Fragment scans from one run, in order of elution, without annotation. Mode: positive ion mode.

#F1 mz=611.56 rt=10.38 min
{611.42, 100%}
{611.93, 81%}
{200.95, 14%}
{430.91, 9%}
{609.68, 8%}
{388.84, 8%}
{582.40, 7%}
{392.87, 7%}
{120.65, 7%}
{121.10, 7%}
{356.21, 7%}
{608.76, 7%}
{609.42, 7%}
{329.22, 6%}
{516.34, 6%}
{609.30, 6%}
{120.53, 6%}
{321.86, 6%}
{282.32, 6%}
{489.78, 6%}
{202.98, 5%}
{544.40, 5%}

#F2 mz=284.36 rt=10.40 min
{284.30, 100%}
{266.29, 1%}
{284.14, 1%}
{267.29, 1%}

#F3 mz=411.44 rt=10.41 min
{411.35, 100%}
{371.16, 15%}
{395.37, 12%}
{144.74, 9%}
{411.06, 9%}
{411.48, 9%}
{363.18, 9%}
{107.98, 9%}
{304.44, 9%}
{359.36, 9%}
{303.88, 8%}
{145.05, 8%}
{312.33, 8%}
{411.24, 8%}
{130.15, 8%}
{373.15, 8%}
{397.34, 8%}
{409.35, 8%}
{158.96, 7%}
{383.16, 7%}
{389.16, 7%}
{161.13, 7%}

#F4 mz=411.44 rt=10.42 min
{411.34, 100%}
{371.16, 7%}
{372.16, 7%}
{411.47, 4%}
{395.37, 4%}
{226.95, 3%}
{304.95, 3%}
{411.05, 3%}
{115.11, 3%}
{135.12, 3%}
{411.12, 3%}
{374.08, 3%}
{293.13, 3%}
{206.82, 3%}
{394.42, 3%}
{163.14, 3%}
{252.98, 3%}
{185.13, 3%}
{290.44, 3%}
{165.07, 3%}
{109.50, 3%}
{197.12, 3%}

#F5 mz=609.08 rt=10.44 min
{158.96, 100%}
{404.91, 78%}
{262.93, 73%}
{132.99, 70%}
{131.97, 68%}
{243.18, 68%}
{371.17, 68%}
{601.92, 63%}
{606.65, 63%}
{270.31, 62%}
{453.31, 62%}
{597.07, 62%}
{373.08, 60%}
{363.93, 59%}
{577.35, 59%}
{133.38, 58%}
{244.17, 58%}
{598.45, 58%}
{201.86, 57%}
{290.85, 57%}
{430.92, 57%}
{387.20, 54%}

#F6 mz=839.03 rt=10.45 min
{226.95, 100%}
{566.89, 45%}
{702.88, 33%}
{770.84, 29%}
{362.92, 24%}
{430.91, 22%}
{634.87, 16%}
{798.20, 14%}
{498.89, 13%}
{369.88, 12%}
{315.16, 12%}
{634.28, 11%}
{157.73, 11%}
{223.13, 11%}
{227.96, 11%}
{420.80, 10%}
{771.95, 10%}
{429.12, 10%}
{232.88, 9%}
{265.96, 9%}
{499.90, 9%}
{704.99, 9%}

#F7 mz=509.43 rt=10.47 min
{509.31, 100%}
{509.58, 35%}
{306.89, 17%}
{226.95, 14%}
{158.96, 10%}
{467.34, 10%}
{442.87, 9%}
{439.15, 8%}
{371.16, 8%}
{507.32, 7%}
{87.80, 7%}
{500.33, 6%}
{328.22, 6%}
{260.89, 6%}
{214.15, 6%}
{485.35, 6%}
{487.80, 6%}
{506.53, 6%}
{149.03, 6%}
{308.89, 5%}
{456.82, 5%}
{484.25, 5%}

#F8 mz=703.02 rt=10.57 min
{430.91, 100%}
{226.95, 90%}
{158.96, 24%}
{362.93, 23%}
{634.89, 16%}
{566.88, 14%}
{498.90, 13%}
{702.86, 13%}
{431.93, 12%}
{698.48, 10%}
{670.96, 9%}
{701.39, 9%}
{198.02, 9%}
{700.66, 9%}
{411.39, 9%}
{309.19, 9%}
{494.57, 9%}
{676.48, 9%}
{227.96, 8%}
{216.92, 8%}
{427.27, 8%}
{611.92, 8%}

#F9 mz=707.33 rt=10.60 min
{707.17, 100%}
{226.95, 6%}
{705.48, 5%}
{707.50, 5%}
{158.97, 4%}
{430.92, 4%}
{495.25, 4%}
{467.52, 4%}
{494.57, 3%}
{432.91, 3%}
{364.93, 3%}
{298.92, 3%}
{669.97, 3%}
{218.11, 3%}
{268.95, 3%}
{447.13, 3%}
{197.26, 3%}
{227.95, 3%}
{559.55, 3%}
{707.40, 3%}
{499.90, 3%}
{371.16, 3%}

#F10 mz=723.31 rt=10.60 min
{723.15, 100%}
{226.95, 34%}
{685.43, 23%}
{721.49, 14%}
{723.51, 10%}
{686.43, 10%}
{320.87, 9%}
{142.38, 9%}
{353.09, 9%}
{297.87, 8%}
{318.88, 7%}
{720.46, 7%}
{583.88, 7%}
{662.49, 7%}
{200.94, 7%}
{230.93, 7%}
{312.15, 7%}
{336.80, 7%}
{433.98, 7%}
{430.91, 7%}
{479.81, 7%}
{669.18, 7%}

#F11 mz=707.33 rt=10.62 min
{707.17, 100%}
{226.95, 4%}
{372.10, 2%}
{707.43, 2%}
{158.96, 2%}
{430.91, 2%}
{705.48, 2%}
{707.00, 1%}
{449.11, 1%}
{371.10, 1%}
{704.81, 1%}
{540.89, 1%}
{268.00, 1%}
{401.93, 1%}
{525.35, 1%}
{702.88, 1%}
{281.05, 1%}
{448.12, 1%}
{505.26, 1%}
{431.11, 1%}
{686.14, 1%}
{707.48, 1%}

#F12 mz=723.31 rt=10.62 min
{723.15, 100%}
{685.44, 18%}
{226.95, 10%}
{686.43, 8%}
{721.48, 7%}
{216.15, 5%}
{362.92, 5%}
{567.89, 5%}
{158.97, 5%}
{719.38, 5%}
{277.18, 5%}
{694.46, 5%}
{712.16, 5%}
{660.65, 5%}
{448.24, 5%}
{669.84, 5%}
{421.25, 4%}
{499.27, 4%}
{568.88, 4%}
{720.50, 4%}
{311.93, 4%}
{480.59, 4%}

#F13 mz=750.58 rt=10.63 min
{709.38, 100%}
{710.39, 49%}
{711.38, 49%}
{712.38, 38%}
{158.97, 24%}
{226.95, 17%}
{388.85, 10%}
{302.72, 9%}
{746.27, 9%}
{711.13, 9%}
{362.92, 9%}
{416.21, 9%}
{468.54, 9%}
{336.92, 8%}
{396.29, 8%}
{403.85, 8%}
{525.23, 8%}
{652.81, 8%}
{133.09, 8%}
{377.77, 8%}
{581.36, 8%}
{713.42, 8%}

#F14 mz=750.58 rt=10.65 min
{709.38, 100%}
{711.38, 49%}
{710.38, 47%}
{712.38, 16%}
{226.95, 10%}
{375.22, 8%}
{685.44, 7%}
{693.36, 7%}
{69.06, 6%}
{709.49, 6%}
{282.97, 6%}
{689.82, 6%}
{547.38, 6%}
{708.76, 6%}
{748.83, 6%}
{362.92, 6%}
{741.30, 6%}
{252.87, 6%}
{523.30, 6%}
{695.34, 6%}
{728.78, 6%}
{655.32, 5%}

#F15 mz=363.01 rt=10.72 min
{226.95, 100%}
{158.96, 53%}
{363.34, 25%}
{361.32, 11%}
{361.27, 7%}
{363.24, 7%}
{360.32, 6%}
{361.23, 5%}
{239.50, 5%}
{227.95, 4%}
{227.02, 4%}
{363.18, 4%}
{361.18, 4%}
{102.93, 4%}
{185.63, 3%}
{294.92, 3%}
{320.86, 3%}
{361.36, 3%}
{316.86, 3%}
{64.42, 3%}
{157.98, 3%}
{48.41, 3%}

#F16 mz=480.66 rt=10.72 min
{480.55, 100%}
{480.61, 5%}
{441.30, 5%}
{168.17, 4%}
{242.28, 4%}
{319.19, 4%}
{193.96, 4%}
{324.63, 4%}
{284.31, 4%}
{441.23, 4%}
{267.16, 4%}
{181.10, 3%}
{158.97, 3%}
{478.24, 3%}
{437.34, 3%}
{226.96, 3%}
{326.35, 3%}
{158.02, 3%}
{174.46, 3%}
{228.25, 3%}
{283.13, 3%}
{186.19, 3%}

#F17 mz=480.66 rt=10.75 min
{480.55, 100%}
{256.26, 6%}
{228.23, 6%}
{284.30, 6%}
{181.08, 5%}
{256.29, 5%}
{480.33, 5%}
{441.29, 4%}
{464.23, 4%}
{158.96, 4%}
{124.97, 3%}
{456.41, 3%}
{163.08, 3%}
{210.09, 3%}
{243.28, 3%}
{295.11, 3%}
{169.08, 3%}
{242.28, 3%}
{57.32, 3%}
{229.27, 3%}
{480.36, 3%}
{99.09, 3%}

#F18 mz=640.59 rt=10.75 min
{640.94, 100%}
{640.44, 89%}
{226.95, 9%}
{638.46, 6%}
{362.92, 5%}
{430.92, 5%}
{135.57, 4%}
{121.78, 4%}
{640.27, 4%}
{284.18, 4%}
{242.12, 4%}
{373.20, 4%}
{141.05, 3%}
{301.21, 3%}
{371.16, 3%}
{538.26, 3%}
{158.96, 3%}
{268.18, 3%}
{364.93, 3%}
{404.92, 3%}
{447.24, 3%}
{507.11, 3%}

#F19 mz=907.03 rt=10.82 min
{226.95, 100%}
{702.86, 55%}
{634.88, 38%}
{770.85, 32%}
{430.91, 28%}
{158.96, 18%}
{566.88, 18%}
{498.90, 16%}
{362.93, 15%}
{906.83, 13%}
{227.95, 13%}
{522.59, 10%}
{635.88, 9%}
{294.93, 9%}
{880.58, 9%}
{704.87, 8%}
{499.07, 8%}
{226.02, 8%}
{350.14, 8%}
{146.83, 8%}
{837.28, 8%}
{703.87, 7%}

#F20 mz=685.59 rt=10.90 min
{685.44, 100%}
{226.95, 43%}
{682.64, 25%}
{683.43, 16%}
{362.93, 13%}
{634.88, 13%}
{323.10, 12%}
{249.19, 9%}
{445.17, 9%}
{158.96, 9%}
{214.16, 9%}
{622.94, 9%}
{396.29, 9%}
{667.11, 9%}
{471.18, 8%}
{183.57, 8%}
{379.91, 8%}
{539.71, 8%}
{569.37, 8%}
{297.27, 8%}
{378.90, 8%}
{494.57, 8%}

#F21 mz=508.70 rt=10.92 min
{508.58, 100%}
{371.16, 9%}
{440.16, 7%}
{270.31, 6%}
{306.89, 6%}
{350.26, 6%}
{256.29, 5%}
{308.89, 5%}
{374.12, 5%}
{492.55, 5%}
{373.23, 5%}
{129.59, 5%}
{149.95, 5%}
{412.32, 5%}
{424.48, 5%}
{469.37, 5%}
{226.95, 5%}
{308.81, 5%}
{505.41, 5%}
{506.53, 5%}
{323.94, 5%}
{372.17, 5%}

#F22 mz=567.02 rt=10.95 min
{226.95, 100%}
{362.93, 68%}
{430.91, 50%}
{294.94, 23%}
{158.96, 18%}
{363.93, 10%}
{431.91, 8%}
{564.63, 8%}
{486.93, 6%}
{498.89, 6%}
{519.06, 6%}
{282.06, 5%}
{134.38, 5%}
{285.15, 5%}
{567.28, 5%}
{357.35, 5%}
{142.08, 5%}
{532.37, 5%}
{268.30, 4%}
{280.28, 4%}
{271.94, 4%}
{525.38, 4%}

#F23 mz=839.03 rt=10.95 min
{226.95, 100%}
{566.89, 19%}
{362.93, 14%}
{498.90, 9%}
{702.86, 9%}
{634.87, 9%}
{836.59, 5%}
{770.84, 5%}
{787.88, 5%}
{158.96, 5%}
{733.38, 5%}
{105.05, 4%}
{182.06, 4%}
{430.91, 4%}
{771.84, 4%}
{486.27, 4%}
{672.44, 4%}
{431.91, 4%}
{566.47, 4%}
{388.86, 4%}
{583.88, 4%}
{513.21, 4%}

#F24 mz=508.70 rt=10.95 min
{508.58, 100%}
{506.55, 10%}
{346.79, 9%}
{348.30, 8%}
{257.27, 8%}
{270.27, 7%}
{207.96, 7%}
{256.27, 7%}
{281.27, 7%}
{191.12, 7%}
{215.97, 7%}
{506.89, 7%}
{343.92, 6%}
{158.96, 6%}
{508.78, 6%}
{270.32, 6%}
{301.17, 6%}
{492.54, 6%}
{221.11, 6%}
{344.12, 6%}
{507.02, 6%}
{508.49, 6%}

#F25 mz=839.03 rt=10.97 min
{226.95, 100%}
{702.86, 66%}
{566.89, 55%}
{430.91, 41%}
{498.90, 31%}
{634.88, 29%}
{362.93, 26%}
{158.96, 14%}
{835.57, 13%}
{704.62, 12%}
{770.85, 12%}
{704.86, 10%}
{635.88, 9%}
{437.17, 9%}
{701.08, 8%}
{635.96, 8%}
{838.83, 8%}
{175.04, 8%}
{703.87, 8%}
{838.87, 8%}
{239.24, 8%}
{489.16, 7%}

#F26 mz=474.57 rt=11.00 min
{474.46, 100%}
{200.95, 23%}
{336.93, 21%}
{471.32, 19%}
{472.49, 16%}
{226.96, 16%}
{472.33, 15%}
{474.30, 13%}
{270.97, 12%}
{149.02, 11%}
{240.98, 10%}
{474.71, 10%}
{450.37, 9%}
{348.09, 9%}
{362.33, 9%}
{158.96, 8%}
{262.16, 8%}
{385.25, 8%}
{306.49, 8%}
{474.82, 8%}
{317.16, 8%}
{409.30, 8%}

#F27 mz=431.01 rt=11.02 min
{226.95, 100%}
{158.96, 15%}
{428.29, 8%}
{362.93, 8%}
{428.25, 7%}
{276.05, 7%}
{50.32, 7%}
{389.30, 6%}
{51.37, 6%}
{320.87, 6%}
{311.30, 5%}
{384.34, 5%}
{399.40, 5%}
{159.96, 5%}
{429.25, 5%}
{431.27, 5%}
{228.95, 5%}
{429.38, 5%}
{431.41, 5%}
{106.34, 5%}
{427.95, 5%}
{184.89, 5%}

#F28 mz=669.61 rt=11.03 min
{669.46, 100%}
{226.95, 76%}
{669.97, 52%}
{362.93, 51%}
{430.91, 28%}
{311.29, 23%}
{465.31, 15%}
{158.96, 13%}
{313.31, 12%}
{430.94, 12%}
{665.94, 11%}
{159.96, 11%}
{284.27, 11%}
{294.94, 11%}
{258.11, 11%}
{312.26, 11%}
{498.91, 10%}
{666.65, 10%}
{321.87, 10%}
{406.85, 10%}
{603.46, 10%}
{289.10, 10%}

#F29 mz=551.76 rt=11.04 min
{551.63, 100%}
{549.39, 30%}
{348.96, 27%}
{226.96, 26%}
{270.29, 26%}
{355.21, 25%}
{527.99, 25%}
{548.85, 25%}
{391.10, 24%}
{383.34, 24%}
{508.55, 24%}
{233.14, 21%}
{340.36, 21%}
{452.50, 21%}
{518.25, 20%}
{156.14, 20%}
{186.54, 20%}
{291.25, 20%}
{422.33, 20%}
{383.22, 19%}
{132.88, 19%}
{271.26, 19%}

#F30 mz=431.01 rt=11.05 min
{226.95, 100%}
{158.96, 15%}
{184.90, 8%}
{429.32, 8%}
{428.25, 7%}
{168.50, 6%}
{362.93, 6%}
{342.74, 6%}
{352.95, 6%}
{371.16, 6%}
{216.92, 5%}
{363.93, 5%}
{76.35, 5%}
{431.20, 5%}
{228.95, 5%}
{249.91, 5%}
{431.26, 5%}
{180.81, 5%}
{303.07, 5%}
{431.30, 5%}
{243.95, 4%}
{387.18, 4%}

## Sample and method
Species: Cyanobacteria
Instrument: maXis
Preparation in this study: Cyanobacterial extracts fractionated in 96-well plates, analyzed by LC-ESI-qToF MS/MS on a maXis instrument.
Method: LC-ESI-qToF MS/MS, maXis
Study: Cyanobacteria
Accession: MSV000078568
